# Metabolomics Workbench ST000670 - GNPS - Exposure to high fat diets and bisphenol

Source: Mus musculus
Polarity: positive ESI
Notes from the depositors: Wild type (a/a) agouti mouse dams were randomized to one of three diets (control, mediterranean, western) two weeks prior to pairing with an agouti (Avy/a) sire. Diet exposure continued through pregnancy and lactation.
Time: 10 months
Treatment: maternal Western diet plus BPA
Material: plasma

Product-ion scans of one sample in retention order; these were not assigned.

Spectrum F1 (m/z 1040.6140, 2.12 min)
184.0728 <0.015>,
492.3433 <0.025>,
508.3752 <0.014>,
509.3792 <0.019>,
510.3563 <1.000>,
553.2567 <0.057>,
589.3275 <0.158>,
1040.6224 <0.175>

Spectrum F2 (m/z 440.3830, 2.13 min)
223.0511 <0.073>,
239.1497 <0.080>,
240.1522 <0.155>,
241.1526 <0.165>,
279.1163 <0.069>,
321.0280 <0.215>,
377.0912 <0.259>,
423.3604 <0.103>,
433.1515 <1.000>,
440.3833 <0.257>

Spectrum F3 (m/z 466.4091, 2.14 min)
133.0857 <0.060>,
239.1480 <0.297>,
240.1527 <0.126>,
241.1547 <0.162>,
321.0291 <0.114>,
377.0893 <0.249>,
423.3580 <0.228>,
433.1524 <0.858>,
440.3827 <0.350>,
466.4107 <1.000>

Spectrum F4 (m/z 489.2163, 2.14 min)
147.0206 <0.154>,
165.0314 <0.058>,
177.1118 <0.049>,
283.1748 <0.464>,
321.0288 <0.421>,
377.0914 <1.000>,
433.1544 <0.557>,
465.3784 <0.154>,
482.4051 <0.740>,
489.2176 <0.664>

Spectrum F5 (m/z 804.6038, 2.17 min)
133.0852 <0.029>,
177.1116 <0.020>,
221.1388 <0.007>,
531.2745 <0.020>,
547.3339 <0.008>,
589.3231 <0.007>,
590.3295 <0.403>,
591.3567 <0.116>,
787.5700 <0.013>,
804.6018 <1.000>

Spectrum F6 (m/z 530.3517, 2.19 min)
104.1085 <0.026>,
274.2723 <0.108>,
333.2493 <0.045>,
341.3033 <0.117>,
347.3123 <0.054>,
377.2642 <0.025>,
377.3164 <0.031>,
443.3337 <1.000>,
459.3073 <0.361>,
471.2907 <0.628>

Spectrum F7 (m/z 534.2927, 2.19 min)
244.9973 <0.059>,
321.0277 <0.036>,
341.3051 <0.095>,
377.0924 <0.182>,
433.1539 <1.000>,
443.3336 <0.187>,
459.3074 <0.070>,
471.2900 <0.370>,
489.2145 <0.060>,
530.3676 <0.893>

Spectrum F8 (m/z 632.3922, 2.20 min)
101.1072 <0.029>,
102.1279 <0.109>,
419.1843 <0.027>,
531.2723 <0.033>,
551.4672 <0.017>,
553.2548 <1.000>,
618.1810 <0.088>,
618.3787 <0.528>,
618.4827 <0.018>,
632.3896 <0.254>

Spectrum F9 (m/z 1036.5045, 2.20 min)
119.0852 <0.041>,
397.2000 <0.044>,
531.2741 <0.713>,
547.3356 <0.200>,
548.2994 <0.352>,
553.2614 <0.057>,
618.3797 <0.050>,
632.3917 <0.030>,
760.5766 <1.000>,
1036.5095 <0.287>

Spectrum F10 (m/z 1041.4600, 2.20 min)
397.2006 <0.057>,
510.3542 <0.078>,
531.2733 <0.736>,
546.3534 <0.064>,
547.3454 <0.093>,
548.3014 <0.234>,
553.2563 <1.000>,
760.5754 <0.346>,
1036.5115 <0.185>,
1041.4553 <0.466>

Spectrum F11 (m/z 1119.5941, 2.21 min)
397.2019 <0.060>,
488.2820 <0.071>,
531.2739 <1.000>,
546.3524 <0.447>,
547.3552 <0.603>,
548.3001 <0.206>,
548.3562 <0.346>,
589.3260 <0.765>,
590.3290 <0.084>,
1078.5973 <0.603>

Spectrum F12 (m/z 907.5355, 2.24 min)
459.2782 <0.027>,
503.3048 <0.095>,
506.2906 <0.037>,
553.2566 <1.000>,
562.3183 <0.041>,
672.5291 <0.088>,
699.5297 <0.028>,
716.5526 <0.600>,
818.5548 <0.984>,
907.5364 <0.108>

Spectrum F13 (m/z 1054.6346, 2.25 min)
184.0730 <0.079>,
503.3067 <0.010>,
506.3612 <0.018>,
524.3717 <1.000>,
546.3548 <0.015>,
553.2554 <0.248>,
716.5487 <0.057>,
818.5605 <0.111>,
907.5295 <0.028>,
1054.6379 <0.175>

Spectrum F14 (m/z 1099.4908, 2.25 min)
184.0729 <0.087>,
506.3625 <0.025>,
524.3712 <1.000>,
546.3521 <0.037>,
553.2542 <0.061>,
569.2298 <0.542>,
818.5536 <0.025>,
1054.6376 <0.158>,
1054.7419 <0.149>,
1099.5021 <0.147>

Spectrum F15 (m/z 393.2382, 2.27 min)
133.1026 <0.055>,
161.1321 <0.064>,
163.1500 <0.068>,
175.1482 <0.099>,
245.2269 <0.486>,
263.2372 <0.904>,
337.2742 <1.000>,
355.2843 <0.478>,
372.3123 <0.238>,
393.2397 <0.318>

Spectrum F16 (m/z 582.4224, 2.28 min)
162.9558 <0.022>,
184.0729 <0.451>,
341.3053 <0.088>,
487.2783 <0.193>,
503.2542 <0.186>,
506.3590 <0.034>,
524.3716 <1.000>,
546.3525 <0.282>,
562.3261 <0.895>,
582.4256 <0.129>

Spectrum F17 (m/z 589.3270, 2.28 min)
59.0627 <0.181>,
184.0733 <0.148>,
487.2782 <0.038>,
503.2535 <0.024>,
506.3624 <0.018>,
524.3708 <0.386>,
546.3534 <0.056>,
562.3260 <0.163>,
582.4252 <0.033>,
589.3276 <1.000>

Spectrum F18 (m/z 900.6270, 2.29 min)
415.2561 <0.040>,
487.2787 <0.076>,
546.3540 <1.000>,
617.1797 <0.140>,
618.1782 <0.015>,
628.4979 <0.243>,
644.3240 <0.019>,
677.4803 <0.674>,
840.5451 <0.041>,
900.6272 <0.060>

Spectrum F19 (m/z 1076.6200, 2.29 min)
184.0723 <0.039>,
487.2792 <0.042>,
524.3726 <0.153>,
546.3531 <0.629>,
677.4821 <0.053>,
900.6348 <0.014>,
1047.7362 <1.000>,
1048.7433 <0.024>,
1076.6200 <0.174>

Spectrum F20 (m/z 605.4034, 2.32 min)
133.0846 <0.008>,
177.1126 <0.015>,
283.1735 <0.010>,
327.2018 <0.147>,
383.1997 <0.028>,
523.4221 <0.023>,
540.3743 <0.009>,
540.4469 <0.383>,
547.3494 <0.008>,
605.4017 <1.000>

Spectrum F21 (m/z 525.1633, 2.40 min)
86.0980 <0.050>,
104.1079 <0.242>,
105.1111 <0.081>,
125.0002 <0.089>,
184.0735 <1.000>,
185.0763 <0.355>,
341.3056 <0.039>,
342.3091 <0.086>,
506.3614 <0.089>,
507.3645 <0.761>

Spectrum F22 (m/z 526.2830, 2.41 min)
104.1081 <0.200>,
105.1110 <0.070>,
125.0003 <0.054>,
184.0741 <1.000>,
185.0770 <0.386>,
186.0782 <0.224>,
343.3124 <0.039>,
507.3635 <0.069>,
508.3681 <0.515>,
524.6978 <0.052>

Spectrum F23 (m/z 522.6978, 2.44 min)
104.1067 <0.054>,
124.9990 <0.030>,
184.0726 <0.529>,
311.2977 <0.017>,
377.0880 <0.017>,
447.2851 <0.070>,
477.2270 <0.023>,
489.2164 <0.020>,
504.3423 <0.094>,
506.3608 <1.000>

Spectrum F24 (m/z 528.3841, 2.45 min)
184.0729 <0.122>,
185.0759 <0.046>,
186.0771 <0.081>,
187.0807 <0.032>,
504.3479 <0.021>,
506.3614 <0.040>,
510.3727 <0.076>,
522.3551 <0.235>,
524.3705 <0.060>,
528.3827 <1.000>

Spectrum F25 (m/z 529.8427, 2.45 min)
104.1073 <0.093>,
184.0744 <0.140>,
185.0758 <0.075>,
186.0773 <0.139>,
341.3039 <0.147>,
427.2759 <0.115>,
471.3062 <1.000>,
510.3717 <0.238>,
522.3562 <0.130>,
527.3802 <0.163>

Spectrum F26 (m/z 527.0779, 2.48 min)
104.1070 <0.229>,
105.1106 <0.092>,
124.9996 <0.069>,
184.0728 <1.000>,
185.0762 <0.577>,
186.0774 <0.529>,
187.0810 <0.083>,
343.3120 <0.046>,
508.3665 <0.199>,
509.3691 <0.540>

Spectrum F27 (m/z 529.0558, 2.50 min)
184.0724 <0.071>,
185.0760 <0.044>,
186.0778 <0.062>,
187.0798 <0.017>,
470.3071 <0.055>,
509.3692 <0.116>,
524.3685 <0.012>,
527.3807 <1.000>

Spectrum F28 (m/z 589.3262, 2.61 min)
59.0625 <0.122>,
146.9832 <0.021>,
367.3199 <0.031>,
513.2954 <0.515>,
532.3771 <0.034>,
550.3865 <0.183>,
570.5212 <0.026>,
572.3678 <1.000>,
589.3282 <0.466>

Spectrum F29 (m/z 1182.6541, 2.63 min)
487.2807 <0.036>,
506.3609 <0.017>,
524.3706 <0.714>,
525.3737 <0.018>,
546.3530 <1.000>,
547.3572 <0.022>,
1160.6736 <0.121>,
1182.6506 <0.596>

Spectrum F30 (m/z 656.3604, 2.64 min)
526.1824 <0.030>,
527.1859 <0.055>,
531.2733 <0.023>,
581.2422 <0.018>,
582.2454 <0.086>,
583.2485 <0.318>,
637.3041 <0.046>,
638.3085 <0.056>,
639.3099 <1.000>

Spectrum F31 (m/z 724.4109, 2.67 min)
88.0763 <0.007>,
88.1132 <0.185>,
581.2422 <0.008>,
637.3042 <0.021>,
638.3111 <0.007>,
695.3552 <0.161>,
724.4078 <1.000>

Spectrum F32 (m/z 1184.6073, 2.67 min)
119.0855 <0.024>,
307.1174 <0.014>,
397.1999 <0.042>,
411.1797 <0.023>,
531.2742 <1.000>,
548.2999 <0.099>,
637.3046 <0.060>,
654.3339 <0.022>,
724.4069 <0.131>,
1184.5979 <0.439>

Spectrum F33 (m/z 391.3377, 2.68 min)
57.0729 <0.032>,
71.0902 <0.065>,
121.0267 <0.033>,
133.0848 <0.032>,
149.0232 <1.000>,
167.0357 <0.125>,
195.1183 <0.038>,
195.1291 <0.034>,
279.1548 <0.051>,
391.3409 <0.108>

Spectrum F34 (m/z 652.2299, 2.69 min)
184.0719 <0.049>,
337.0236 <0.081>,
393.0887 <0.058>,
397.0843 <0.014>,
469.1183 <0.046>,
525.1817 <0.164>,
581.2428 <1.000>,
635.2900 <0.171>,
637.3142 <0.015>

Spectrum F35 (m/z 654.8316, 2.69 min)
337.0251 <0.078>,
393.0881 <0.076>,
394.0913 <0.019>,
469.1195 <0.044>,
525.1816 <0.217>,
526.1852 <0.105>,
581.2430 <0.716>,
582.2470 <0.390>,
637.3052 <0.896>,
638.3092 <1.000>

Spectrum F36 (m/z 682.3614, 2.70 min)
337.0247 <0.025>,
393.0874 <0.024>,
469.1171 <0.015>,
525.1802 <0.071>,
526.1842 <0.040>,
581.2438 <0.178>,
582.2465 <0.105>,
637.3068 <0.210>,
638.3097 <0.056>,
682.3648 <1.000>

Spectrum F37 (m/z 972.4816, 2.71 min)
525.1803 <0.015>,
581.2440 <0.130>,
582.2474 <0.019>,
637.3057 <1.000>,
638.3121 <0.207>,
654.3331 <0.292>,
655.3367 <0.061>,
738.4240 <0.011>,
972.4851 <0.132>

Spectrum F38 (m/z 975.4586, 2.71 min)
581.2420 <0.231>,
637.3062 <1.000>,
638.3098 <0.363>,
654.3334 <0.112>,
655.3366 <0.054>,
659.2881 <0.342>,
660.2913 <0.165>,
972.4844 <0.090>,
972.9885 <0.083>,
975.4637 <0.090>

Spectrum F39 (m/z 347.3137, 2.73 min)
89.0610 <0.267>,
151.0959 <1.000>,
157.0150 <0.168>,
174.1255 <0.053>,
287.2205 <0.046>,
302.9740 <0.117>,
304.2381 <0.094>,
305.1144 <0.094>,
305.2343 <0.094>,
347.3142 <0.125>

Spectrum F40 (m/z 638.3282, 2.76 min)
337.0239 <0.068>,
338.0275 <0.034>,
393.0866 <0.055>,
394.0901 <0.046>,
470.1182 <0.036>,
525.1804 <0.081>,
526.1831 <0.244>,
538.3867 <0.190>,
581.2430 <0.149>,
582.2469 <1.000>

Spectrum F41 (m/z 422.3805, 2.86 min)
89.0613 <0.100>,
151.0955 <0.271>,
319.2850 <0.970>,
339.2887 <0.224>,
357.3009 <0.111>,
379.2791 <1.000>,
397.2036 <0.314>,
397.3072 <0.170>,
405.3545 <0.338>,
422.3791 <0.287>

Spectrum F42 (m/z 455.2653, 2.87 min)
319.2829 <0.247>,
321.2089 <0.146>,
339.2194 <1.000>,
353.2393 <0.074>,
357.2310 <0.216>,
381.2654 <0.075>,
395.2476 <0.372>,
405.3584 <0.101>,
422.3859 <0.108>,
455.2678 <0.736>

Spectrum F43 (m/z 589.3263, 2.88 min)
59.0625 <0.433>,
510.3917 <0.156>,
510.8705 <0.005>,
531.2954 <0.007>,
567.4020 <0.009>,
569.2269 <0.227>,
569.3804 <0.007>,
569.4850 <0.005>,
587.4337 <0.005>,
589.3267 <1.000>

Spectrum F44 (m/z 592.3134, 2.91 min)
279.2268 <0.021>,
355.3206 <0.033>,
377.0903 <0.105>,
433.1536 <0.216>,
501.2955 <0.521>,
520.3719 <0.029>,
538.3876 <0.259>,
557.4589 <0.066>,
560.3695 <1.000>,
575.4673 <0.079>

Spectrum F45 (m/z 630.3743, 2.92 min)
119.0837 <0.151>,
377.0908 <0.191>,
433.1547 <0.477>,
501.2924 <0.444>,
531.2744 <0.495>,
538.3885 <0.227>,
557.4567 <0.199>,
560.3685 <0.891>,
575.4647 <0.226>,
630.3763 <1.000>

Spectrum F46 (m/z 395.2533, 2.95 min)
195.1226 <0.032>,
196.1276 <0.029>,
339.2197 <0.172>,
353.2350 <0.077>,
357.2314 <0.020>,
378.3232 <0.071>,
381.2652 <0.018>,
383.2776 <0.018>,
383.3302 <1.000>,
395.2553 <0.690>

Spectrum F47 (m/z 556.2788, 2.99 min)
159.0801 <0.256>,
184.0735 <0.095>,
231.0787 <0.056>,
357.0692 <0.050>,
373.1004 <0.084>,
483.1912 <0.106>,
521.3795 <0.074>,
539.2565 <1.000>,
539.3906 <0.843>,
556.2724 <0.156>

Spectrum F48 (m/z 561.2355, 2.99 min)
159.0813 <0.111>,
231.0786 <0.064>,
373.1019 <0.082>,
483.1986 <0.081>,
502.3007 <0.068>,
539.2537 <1.000>,
539.3865 <0.365>,
556.2702 <0.221>,
556.4362 <0.177>,
561.2342 <0.649>

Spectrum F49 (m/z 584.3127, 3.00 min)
159.0799 <0.243>,
483.1910 <0.105>,
502.2987 <0.104>,
539.2556 <1.000>,
539.3894 <0.214>,
556.2632 <0.123>,
561.2396 <0.760>,
561.3759 <0.269>,
561.4850 <0.089>,
584.3142 <0.850>

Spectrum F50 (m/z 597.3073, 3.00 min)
59.0622 <0.181>,
159.0808 <0.148>,
455.1314 <0.096>,
483.1894 <0.098>,
539.2540 <0.820>,
561.2367 <0.168>,
584.2190 <0.113>,
584.3120 <0.565>,
584.4739 <0.101>,
597.3063 <1.000>

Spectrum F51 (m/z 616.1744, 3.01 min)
455.1367 <0.019>,
498.1431 <0.034>,
537.2822 <0.044>,
539.2500 <0.052>,
557.1642 <0.143>,
584.3090 <0.053>,
584.4496 <0.022>,
597.3079 <0.219>,
597.4451 <0.203>,
616.1755 <1.000>

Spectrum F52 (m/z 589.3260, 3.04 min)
59.0625 <0.491>,
119.0853 <0.036>,
133.0655 <0.024>,
263.1279 <0.086>,
397.2010 <0.077>,
411.1801 <0.043>,
531.2738 <0.797>,
553.2539 <0.026>,
576.3339 <0.238>,
589.3268 <1.000>

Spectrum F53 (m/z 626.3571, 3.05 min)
165.0896 <0.050>,
166.0942 <0.038>,
431.3856 <0.031>,
432.3916 <0.044>,
433.3947 <0.086>,
531.2737 <0.237>,
576.3269 <0.071>,
589.3260 <1.000>,
609.4125 <0.029>,
626.3546 <0.089>

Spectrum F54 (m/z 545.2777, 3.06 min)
149.0234 <1.000>,
165.0315 <0.067>,
183.0405 <0.158>,
191.0694 <0.059>,
229.0026 <0.285>,
284.2944 <0.421>,
379.1004 <0.090>,
391.2852 <0.214>,
435.1690 <0.780>,
545.2795 <0.233>

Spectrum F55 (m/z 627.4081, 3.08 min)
219.1736 <0.868>,
397.2016 <0.065>,
531.2763 <0.352>,
559.1597 <0.064>,
569.2314 <0.324>,
573.3174 <0.069>,
610.3863 <0.062>,
618.1768 <0.350>,
618.3772 <1.000>,
627.4119 <0.434>

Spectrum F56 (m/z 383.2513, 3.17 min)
323.2251 <0.042>,
341.2359 <0.278>,
359.2480 <0.219>,
367.2817 <1.000>,
373.2629 <0.010>,
383.2548 <0.224>

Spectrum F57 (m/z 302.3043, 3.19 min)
60.0471 <0.049>,
213.1400 <0.123>,
219.0904 <0.125>,
267.1612 <0.103>,
267.2269 <0.069>,
302.3075 <1.000>

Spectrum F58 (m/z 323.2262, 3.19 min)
56.9654 <0.230>,
109.1171 <0.122>,
138.0347 <0.046>,
189.1602 <0.215>,
199.0650 <0.165>,
302.3027 <1.000>,
323.2225 <0.206>

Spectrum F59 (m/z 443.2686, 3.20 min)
323.2245 <0.157>,
327.2211 <0.265>,
327.2938 <0.116>,
341.2373 <0.781>,
345.2294 <0.240>,
359.2480 <0.552>,
383.2455 <0.213>,
401.2627 <0.161>,
413.2673 <1.000>,
443.2717 <0.489>

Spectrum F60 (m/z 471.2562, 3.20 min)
327.2195 <0.239>,
341.2363 <0.447>,
345.2318 <0.220>,
359.2466 <0.470>,
383.2490 <0.064>,
383.2906 <0.063>,
401.2549 <0.071>,
413.2672 <0.317>,
443.2695 <0.230>,
471.2563 <1.000>

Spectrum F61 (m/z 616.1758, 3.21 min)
163.1116 <0.015>,
203.1434 <0.044>,
219.1749 <1.000>,
552.4028 <0.029>,
557.1669 <0.021>,
580.3747 <0.032>,
597.4003 <0.315>,
614.1996 <0.016>,
616.1759 <0.216>

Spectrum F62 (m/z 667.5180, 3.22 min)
219.1740 <0.284>,
327.2221 <0.090>,
341.2386 <0.128>,
345.2314 <0.106>,
557.1622 <0.088>,
597.4035 <0.382>,
607.4961 <0.164>,
616.1780 <0.558>,
616.3465 <0.213>,
667.5184 <1.000>

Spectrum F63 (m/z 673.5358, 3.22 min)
327.2212 <0.118>,
329.2432 <0.963>,
341.2385 <0.180>,
345.2336 <0.165>,
367.2840 <0.171>,
597.4028 <0.128>,
607.4958 <0.152>,
616.1748 <0.258>,
667.5158 <1.000>,
673.5359 <0.748>

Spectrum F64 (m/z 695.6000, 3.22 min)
329.2430 <0.545>,
350.3068 <0.039>,
351.3084 <1.000>,
367.2822 <0.093>,
580.5438 <0.023>,
597.4001 <0.043>,
616.1805 <0.072>,
667.5179 <0.248>,
673.5344 <0.321>,
695.5986 <0.259>

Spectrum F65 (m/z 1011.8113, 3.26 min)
327.2222 <0.024>,
345.2300 <0.024>,
653.5042 <0.024>,
667.5181 <0.874>,
685.5272 <0.028>,
719.3438 <0.041>,
719.5609 <0.400>,
727.5388 <0.120>,
951.7803 <0.028>,
1011.8109 <1.000>

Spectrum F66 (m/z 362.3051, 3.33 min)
57.0719 <0.054>,
67.0546 <0.028>,
71.0876 <0.040>,
95.0868 <0.026>,
123.1155 <0.032>,
253.2518 <0.228>,
271.2653 <0.072>,
327.2900 <1.000>,
345.3007 <0.658>,
356.2912 <0.214>

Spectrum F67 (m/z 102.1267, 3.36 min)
58.0660 <0.010>,
58.0692 <0.025>,
60.0467 <0.802>,
60.0832 <0.348>,
102.1285 <1.000>

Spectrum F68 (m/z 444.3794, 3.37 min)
59.0627 <0.422>,
250.1794 <0.085>,
301.1393 <0.093>,
391.2850 <0.116>,
413.2639 <1.000>,
413.2944 <0.122>,
431.2389 <0.130>,
431.2562 <0.095>,
431.3837 <0.293>,
444.3808 <0.332>

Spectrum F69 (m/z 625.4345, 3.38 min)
124.9996 <0.025>,
184.0731 <0.537>,
258.1105 <0.016>,
369.3379 <0.038>,
475.3159 <0.013>,
534.3896 <0.181>,
552.4027 <1.000>,
625.4361 <0.028>

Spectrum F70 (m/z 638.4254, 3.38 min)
184.0744 <0.111>,
353.1855 <0.032>,
354.1900 <0.043>,
369.3348 <0.054>,
534.3901 <0.187>,
552.4020 <1.000>,
581.2762 <0.032>,
582.2822 <0.087>,
625.4294 <0.060>,
638.4272 <0.086>

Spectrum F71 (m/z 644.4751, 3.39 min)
177.0912 <0.105>,
353.1911 <0.049>,
354.1883 <0.044>,
459.2771 <0.068>,
552.4014 <0.267>,
581.2747 <0.041>,
582.2858 <0.113>,
638.3355 <1.000>,
638.4192 <0.073>,
644.4800 <0.508>

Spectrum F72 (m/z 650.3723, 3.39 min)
177.0900 <0.039>,
459.2769 <0.030>,
531.2758 <0.034>,
534.3280 <0.086>,
552.4047 <0.057>,
590.3467 <0.107>,
638.3392 <0.268>,
644.3486 <0.046>,
644.4814 <0.285>,
650.3704 <1.000>

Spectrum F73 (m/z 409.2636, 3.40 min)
149.0250 <1.000>,
150.0257 <0.532>,
167.0318 <0.330>,
250.1737 <0.116>,
280.1662 <0.122>,
367.2491 <0.538>,
385.2605 <0.179>,
392.2891 <0.483>,
392.3041 <0.109>,
409.2609 <0.443>

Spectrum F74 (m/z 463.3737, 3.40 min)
149.0238 <1.000>,
150.0277 <0.487>,
236.1601 <0.141>,
237.1616 <0.142>,
253.1908 <0.110>,
367.2483 <0.623>,
381.2679 <0.179>,
392.2863 <0.397>,
409.3567 <0.721>,
445.3701 <0.388>

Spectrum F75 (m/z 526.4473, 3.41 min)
140.0686 <0.092>,
184.0744 <0.129>,
327.2055 <0.141>,
367.2521 <0.091>,
445.3650 <0.395>,
460.3834 <0.370>,
463.3724 <0.371>,
478.3599 <0.130>,
478.3863 <1.000>,
526.4519 <0.380>

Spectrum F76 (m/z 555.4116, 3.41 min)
184.0732 <0.130>,
185.0767 <0.141>,
186.0788 <0.065>,
445.3676 <0.062>,
463.3726 <0.196>,
478.3927 <0.358>,
526.3745 <0.176>,
526.4458 <0.056>,
526.4563 <0.082>,
555.4108 <1.000>

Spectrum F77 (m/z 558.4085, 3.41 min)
184.0725 <0.164>,
185.0768 <0.083>,
442.3676 <0.073>,
478.3892 <0.231>,
499.3318 <0.238>,
526.3789 <0.219>,
537.4000 <0.054>,
554.4075 <0.055>,
555.4108 <1.000>,
558.4101 <0.651>

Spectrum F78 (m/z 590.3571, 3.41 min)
200.2390 <0.078>,
463.3779 <0.058>,
499.3365 <0.257>,
526.4329 <0.079>,
531.2786 <0.173>,
555.3699 <0.063>,
555.4113 <0.277>,
555.4415 <0.045>,
558.4086 <0.573>,
590.3564 <1.000>

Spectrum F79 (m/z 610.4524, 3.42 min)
184.0711 <0.138>,
499.3375 <0.111>,
526.3767 <0.125>,
531.2863 <0.176>,
552.4024 <0.834>,
555.4080 <0.196>,
558.4116 <0.433>,
565.2506 <0.179>,
590.3555 <1.000>,
610.4509 <0.077>

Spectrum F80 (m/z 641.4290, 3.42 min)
219.1732 <1.000>,
552.4026 <0.960>,
555.4114 <0.180>,
558.4152 <0.198>,
565.2501 <0.204>,
590.3570 <0.496>,
590.4169 <0.160>,
610.3107 <0.199>,
610.4605 <0.139>,
641.4280 <0.523>

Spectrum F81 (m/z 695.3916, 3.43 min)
59.0624 <0.246>,
353.1866 <0.054>,
525.1715 <0.015>,
525.2129 <0.021>,
580.5353 <0.028>,
581.2785 <0.135>,
637.3234 <1.000>,
654.3333 <0.050>,
665.3439 <0.017>,
682.3636 <0.961>

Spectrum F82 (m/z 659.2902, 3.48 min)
177.0910 <0.028>,
415.2430 <0.011>,
541.3251 <0.119>,
560.4255 <0.005>,
574.3808 <0.007>,
578.4196 <0.072>,
600.3991 <0.250>,
600.4493 <0.158>,
601.4031 <0.007>,
659.2902 <1.000>

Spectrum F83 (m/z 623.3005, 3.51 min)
59.0614 <0.149>,
184.0759 <0.082>,
209.1178 <0.198>,
363.2465 <0.140>,
369.3371 <0.286>,
433.3281 <0.247>,
459.3456 <0.133>,
492.3463 <0.149>,
510.3564 <0.717>,
623.2975 <1.000>

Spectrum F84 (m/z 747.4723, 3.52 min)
177.0918 <0.238>,
178.0942 <0.112>,
276.0990 <0.193>,
506.1909 <0.412>,
562.2525 <0.374>,
618.3179 <1.000>,
623.2986 <0.485>,
674.3793 <0.346>,
730.4453 <0.209>,
747.4691 <0.676>

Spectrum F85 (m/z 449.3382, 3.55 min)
59.0624 <1.000>,
149.0227 <0.088>,
150.0266 <0.075>,
151.0273 <0.054>,
167.0296 <0.028>,
169.0459 <0.015>,
281.1620 <0.017>,
393.2030 <0.020>,
393.2954 <0.156>,
449.3357 <0.679>

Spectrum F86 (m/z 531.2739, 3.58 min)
119.0851 <1.000>,
133.0645 <0.259>,
391.2848 <0.236>,
413.2682 <0.257>,
436.3408 <0.250>,
453.3355 <0.161>,
471.3413 <0.183>,
478.3821 <0.438>,
515.3312 <0.508>,
531.2745 <0.841>

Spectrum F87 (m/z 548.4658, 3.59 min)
119.0854 <0.339>,
133.0646 <0.120>,
251.2003 <0.158>,
279.2318 <0.247>,
397.1992 <0.119>,
478.3955 <0.056>,
515.3317 <0.072>,
531.2743 <1.000>,
531.4431 <0.155>,
548.4648 <0.271>

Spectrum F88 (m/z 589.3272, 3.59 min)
59.0621 <0.305>,
251.2025 <0.125>,
279.2334 <0.290>,
397.1996 <0.107>,
411.1809 <0.074>,
515.3367 <0.081>,
531.2744 <1.000>,
531.4399 <0.325>,
548.4681 <0.374>,
589.3300 <0.895>

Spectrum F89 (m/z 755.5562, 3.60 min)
337.2511 <0.128>,
355.2643 <0.113>,
462.2697 <0.262>,
480.2772 <1.000>,
498.2888 <0.565>,
531.2756 <0.229>,
531.4401 <0.115>,
589.3269 <0.484>,
738.5348 <0.363>,
755.5634 <0.391>

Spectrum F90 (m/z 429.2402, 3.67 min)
298.3120 <0.287>,
298.3286 <0.053>,
332.2917 <0.143>,
355.1078 <0.062>,
355.2017 <0.062>,
355.2226 <0.062>,
355.2469 <0.099>,
355.2908 <0.074>,
355.3759 <0.062>,
429.2375 <1.000>

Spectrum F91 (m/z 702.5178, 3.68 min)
133.0636 <0.049>,
149.0243 <0.038>,
177.0908 <0.273>,
184.0738 <0.274>,
391.2847 <0.055>,
412.0903 <0.040>,
548.4047 <0.192>,
566.2474 <0.049>,
566.4163 <1.000>,
702.5170 <0.958>

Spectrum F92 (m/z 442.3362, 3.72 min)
59.0481 <0.021>,
175.1304 <0.033>,
293.0479 <0.038>,
322.1989 <0.017>,
381.2959 <0.140>,
383.3292 <0.334>,
423.1867 <0.020>,
423.3080 <0.068>,
423.3432 <1.000>,
425.3092 <0.042>

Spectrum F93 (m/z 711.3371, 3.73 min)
59.0623 <0.128>,
184.0710 <0.062>,
413.2649 <0.168>,
414.2675 <0.154>,
586.4210 <0.078>,
604.4319 <1.000>,
604.5256 <0.041>,
651.1355 <0.033>,
651.3710 <0.021>,
711.3339 <0.775>

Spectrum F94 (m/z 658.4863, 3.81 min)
133.0647 <0.015>,
177.0900 <0.105>,
184.0723 <0.025>,
401.3407 <0.010>,
459.2584 <0.025>,
538.4207 <1.000>,
598.4194 <0.021>,
617.1678 <0.011>,
658.4888 <0.340>

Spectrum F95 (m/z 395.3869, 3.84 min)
59.0616 <0.061>,
121.0285 <0.027>,
149.0226 <1.000>,
167.0334 <0.075>,
191.0685 <0.021>,
209.0799 <0.011>,
279.1601 <0.037>,
391.2844 <0.262>,
395.3920 <0.027>

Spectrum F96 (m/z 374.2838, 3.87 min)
149.1329 <0.045>,
175.1476 <0.044>,
203.1826 <0.061>,
221.2275 <0.043>,
249.2178 <0.066>,
254.2442 <0.053>,
301.2898 <0.215>,
319.3008 <0.617>,
336.3264 <1.000>,
374.2805 <0.155>

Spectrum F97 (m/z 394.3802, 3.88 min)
59.0622 <1.000>,
149.0214 <0.071>,
150.0256 <0.064>,
151.0288 <0.059>,
301.2870 <0.049>,
319.3014 <0.192>,
336.3264 <0.394>,
381.3028 <0.156>,
381.3849 <0.454>,
394.3779 <0.139>

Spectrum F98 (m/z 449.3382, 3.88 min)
59.0622 <1.000>,
319.2960 <0.028>,
332.2335 <0.028>,
336.3284 <0.100>,
381.2945 <0.065>,
381.3974 <0.076>,
394.3815 <0.062>,
429.2424 <0.232>,
429.3069 <0.020>,
449.3336 <0.406>

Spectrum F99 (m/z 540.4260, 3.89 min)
335.3070 <0.063>,
379.3561 <0.127>,
421.3761 <0.089>,
449.3592 <0.115>,
467.3822 <0.084>,
495.3705 <0.087>,
512.3934 <0.183>,
517.3498 <1.000>,
517.4214 <0.062>,
540.4270 <0.739>

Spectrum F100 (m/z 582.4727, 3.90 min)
88.1112 <0.124>,
184.0730 <0.201>,
421.3902 <0.061>,
477.3654 <0.093>,
512.3858 <0.058>,
517.3520 <0.298>,
540.4306 <0.336>,
548.4182 <0.043>,
566.4155 <1.000>,
582.4673 <0.533>

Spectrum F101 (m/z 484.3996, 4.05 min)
297.2777 <0.158>,
333.3187 <0.089>,
356.9753 <0.046>,
417.3369 <0.171>,
417.3757 <0.063>,
430.3868 <0.532>,
439.3319 <0.109>,
461.3217 <0.794>,
467.3380 <0.026>,
484.4013 <1.000>

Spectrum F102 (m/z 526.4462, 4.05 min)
88.1134 <1.000>,
184.0757 <0.105>,
297.2813 <0.130>,
327.2104 <0.097>,
461.3213 <0.281>,
484.3564 <0.228>,
484.3960 <0.260>,
497.3414 <0.127>,
497.3859 <0.438>,
526.4424 <0.902>

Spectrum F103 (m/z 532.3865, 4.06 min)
370.3270 <0.105>,
430.3881 <0.279>,
484.3505 <0.176>,
484.3930 <0.501>,
497.3444 <0.588>,
497.4024 <0.335>,
526.3793 <0.183>,
526.4218 <0.108>,
526.4481 <1.000>,
532.3823 <0.342>

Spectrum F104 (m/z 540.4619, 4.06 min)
102.1262 <0.856>,
327.2024 <0.225>,
370.3305 <0.153>,
461.3213 <0.246>,
484.3990 <0.296>,
515.3541 <0.441>,
526.4326 <0.594>,
532.3837 <1.000>,
532.4191 <0.138>,
540.4605 <0.591>

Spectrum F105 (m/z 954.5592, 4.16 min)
59.0620 <0.010>,
301.1435 <0.020>,
391.2846 <0.032>,
413.2660 <1.000>,
580.4410 <0.010>,
798.5677 <0.030>,
803.5405 <0.388>,
954.5564 <0.831>

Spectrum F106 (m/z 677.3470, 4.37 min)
59.0619 <0.040>,
558.1661 <0.061>,
588.4440 <0.086>,
606.4512 <1.000>,
616.1793 <0.077>,
617.1813 <0.861>,
619.1808 <0.092>,
619.2934 <0.239>,
619.4068 <0.199>,
677.3499 <0.131>

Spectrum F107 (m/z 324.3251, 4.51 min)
84.0913 <0.028>,
86.0957 <0.028>,
115.0751 <0.086>,
173.0682 <0.040>,
223.2088 <0.034>,
279.0906 <0.038>,
279.1814 <0.050>,
303.3002 <0.220>,
321.3147 <0.794>,
324.3268 <1.000>

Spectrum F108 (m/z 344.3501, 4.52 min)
214.2050 <0.006>,
303.3073 <0.020>,
305.3108 <0.038>,
321.3156 <0.038>,
323.3229 <0.035>,
327.0771 <0.069>,
338.3427 <0.222>,
340.1445 <0.005>,
340.3496 <0.286>,
344.3496 <1.000>

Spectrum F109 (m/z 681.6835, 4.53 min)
303.3046 <0.070>,
321.3146 <0.102>,
338.3413 <0.371>,
343.3482 <0.021>,
344.3500 <1.000>,
675.6716 <0.030>,
681.6837 <0.235>

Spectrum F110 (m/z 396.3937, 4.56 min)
59.0630 <0.519>,
149.1322 <0.015>,
163.1481 <0.018>,
205.1975 <0.011>,
233.2267 <0.015>,
296.3316 <0.027>,
303.3044 <0.135>,
321.3161 <0.181>,
338.3422 <1.000>,
396.3955 <0.109>

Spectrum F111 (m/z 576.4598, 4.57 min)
321.3130 <0.123>,
334.2411 <0.472>,
338.3405 <0.821>,
352.2516 <0.511>,
396.3965 <0.272>,
479.0821 <0.172>,
520.1085 <0.194>,
541.4598 <0.266>,
558.4550 <0.130>,
559.4741 <1.000>

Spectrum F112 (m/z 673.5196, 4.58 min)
184.0731 <0.593>,
334.2403 <0.040>,
352.2520 <0.068>,
520.1098 <0.049>,
541.4595 <0.035>,
559.4713 <0.182>,
576.1722 <0.031>,
576.4645 <0.109>,
576.4877 <0.044>,
673.5262 <1.000>

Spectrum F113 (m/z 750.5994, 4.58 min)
184.0733 <0.034>,
301.1390 <0.019>,
360.3241 <0.021>,
413.2666 <1.000>,
673.5285 <0.124>,
750.5992 <0.163>

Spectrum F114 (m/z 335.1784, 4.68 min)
57.0727 <0.119>,
149.0239 <0.180>,
155.0853 <0.078>,
215.1430 <0.231>,
223.0520 <0.188>,
243.1706 <0.295>,
271.2040 <0.908>,
279.1117 <0.772>,
283.1480 <0.106>,
335.1769 <1.000>

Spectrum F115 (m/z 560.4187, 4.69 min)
88.1139 <0.094>,
223.0508 <0.030>,
361.0997 <0.078>,
379.3496 <0.034>,
417.1585 <1.000>,
421.3697 <0.054>,
467.2427 <0.635>,
467.2811 <0.031>,
467.3510 <0.057>,
560.4236 <0.454>

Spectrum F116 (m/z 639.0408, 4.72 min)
335.1772 <0.110>,
336.1809 <0.107>,
453.1224 <0.128>,
454.1263 <0.128>,
509.1841 <0.353>,
510.1872 <0.370>,
565.2471 <0.202>,
566.2495 <0.444>,
621.3083 <0.330>,
622.3110 <1.000>

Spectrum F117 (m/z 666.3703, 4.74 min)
223.0512 <0.012>,
279.1137 <0.015>,
335.1763 <0.020>,
433.1531 <0.023>,
453.1220 <0.021>,
509.1849 <0.101>,
565.2470 <0.073>,
621.3101 <0.996>,
643.2917 <0.075>,
666.3676 <1.000>

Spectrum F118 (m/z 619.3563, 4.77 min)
184.0730 <0.164>,
223.0505 <0.018>,
397.3831 <0.041>,
411.3805 <0.016>,
453.1197 <0.041>,
509.1866 <0.137>,
565.2479 <0.203>,
576.4359 <0.093>,
592.5522 <0.017>,
594.4471 <1.000>
